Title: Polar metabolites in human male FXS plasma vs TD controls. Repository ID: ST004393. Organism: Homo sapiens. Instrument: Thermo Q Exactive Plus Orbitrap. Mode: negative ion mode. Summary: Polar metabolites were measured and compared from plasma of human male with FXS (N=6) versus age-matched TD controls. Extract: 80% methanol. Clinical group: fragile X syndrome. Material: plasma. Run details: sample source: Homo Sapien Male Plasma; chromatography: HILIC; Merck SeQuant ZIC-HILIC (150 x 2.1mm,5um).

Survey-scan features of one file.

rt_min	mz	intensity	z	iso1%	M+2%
8.98	159.067	5.6e5	-	-	-
8.98	186.078	5.4e5	-	-	-
8.98	147.067	4.7e5	-	-	-
8.98	175.062	4.6e5	-	-	-
8.98	93.008	4.6e5	-	-	-
8.98	108.019	4.4e5	-	-	-
8.98	78.965	4.3e5	-	-	-
8.98	150.066	4.3e5	-	-	-
8.98	124.050	3.7e5	-	-	-
8.98	162.066	3.4e5	-	-	-
8.98	198.078	3.2e5	-	-	-
8.98	144.056	3.2e5	-	-	-
8.98	189.077	3.2e5	-	-	-
8.98	160.051	3.1e5	-	-	-
8.98	172.062	3.0e5	-	-	-
8.98	202.073	3.0e5	-	-	-
8.98	177.077	2.8e5	-	-	-
8.98	146.035	2.8e5	-	-	-
8.98	146.071	2.8e5	-	-	-
8.98	125.034	2.7e5	-	-	-
8.98	133.040	2.7e5	-	-	-
8.98	190.073	2.5e5	-	-	-
8.98	187.062	2.5e5	-	-	-
8.98	119.024	2.4e5	-	-	-
8.98	154.061	2.4e5	-	-	-
8.98	116.024	2.2e5	-	-	-
8.98	138.066	2.1e5	-	-	-
8.98	164.046	2.1e5	-	-	-
8.98	214.073	2.1e5	-	-	-
8.98	210.078	2.1e5	-	-	-
8.98	94.003	2.1e5	-	-	-
8.98	108.055	1.9e5	-	-	-
8.98	135.055	1.9e5	-	-	-
8.98	185.082	1.9e5	-	-	-
8.98	150.030	1.8e5	-	-	-
8.98	135.030	1.8e5	-	-	-
8.98	228.089	1.7e5	-	-	-
8.98	201.077	1.7e5	-	-	-
8.98	183.067	1.6e5	-	-	-
8.98	200.093	1.6e5	-	-	-
8.98	158.035	1.6e5	-	-	-
8.98	166.061	1.6e5	-	-	-
8.98	120.019	1.6e5	-	-	-
8.98	174.066	1.5e5	-	-	-
8.98	196.062	1.5e5	-	-	-
8.98	191.056	1.4e5	-	-	-
8.98	205.072	1.3e5	-	-	-
8.98	119.060	1.2e5	-	-	-
8.98	191.093	1.2e5	-	-	-
8.98	199.073	1.2e5	-	-	-
8.98	138.030	1.2e5	-	-	-
8.98	200.057	1.2e5	-	-	-
8.98	164.082	1.1e5	-	-	-
8.98	185.046	8.6e4	-	-	-
8.98	252.100	8.3e4	-	-	-
8.98	232.084	8.2e4	-	-	-
8.98	138.019	7.1e4	-	-	-
9.00	166.014	6.1e5	-	-	-
9.00	122.024	6.1e5	1	8	-
9.00	286.912	3.4e5	-	-	-
9.00	177.033	7.9e4	-	-	-
9.03	175.017	2.4e5	-	-	-
9.03	253.032	1.1e5	-	-	-
9.03	78.973	8.9e4	-	-	-
9.03	123.901	7.5e4	-	-	-
9.03	274.003	1.8e5	1	7	-
9.05	74.023	4.1e5	-	-	-
9.05	133.051	3.8e5	-	-	-
9.05	175.024	1.3e5	-	-	-
9.05	261.027	1.3e5	1	22	-
9.05	135.030	1.1e5	-	-	-
9.08	296.086	6.9e4	-	-	-
9.10	318.020	1.8e5	-	-	-
9.10	78.958	7.7e4	-	-	-
9.10	203.067	7.6e4	-	-	-
9.12	75.007	6.4e5	-	-	-
9.12	185.082	1.5e5	-	-	-
9.12	188.057	1.3e5	-	-	-
9.12	211.073	1.2e5	-	-	-
9.12	200.057	1.1e5	-	-	-
9.12	155.035	1.0e5	-	-	-
9.12	200.093	9.7e4	-	-	-
9.12	199.073	9.2e4	-	-	-
9.12	169.051	8.8e4	-	-	-
9.12	176.046	8.3e4	-	-	-
9.12	162.030	7.8e4	-	-	-
9.12	217.072	7.5e4	-	-	-
9.12	147.055	7.1e4	-	-	-
9.12	166.050	6.9e4	-	-	-
9.15	133.051	4.5e5	-	-	-
9.15	119.024	2.2e5	-	-	-
9.15	210.078	1.7e5	-	-	-
9.15	213.089	1.6e5	-	-	-
9.15	520.940	1.6e5	-	-	-
9.15	116.024	1.5e5	-	-	-
9.15	156.056	1.2e5	-	-	-
9.15	174.066	1.0e5	-	-	-
9.15	144.066	9.7e4	-	-	-
9.15	158.071	9.1e4	-	-	-
9.15	212.094	8.8e4	-	-	-
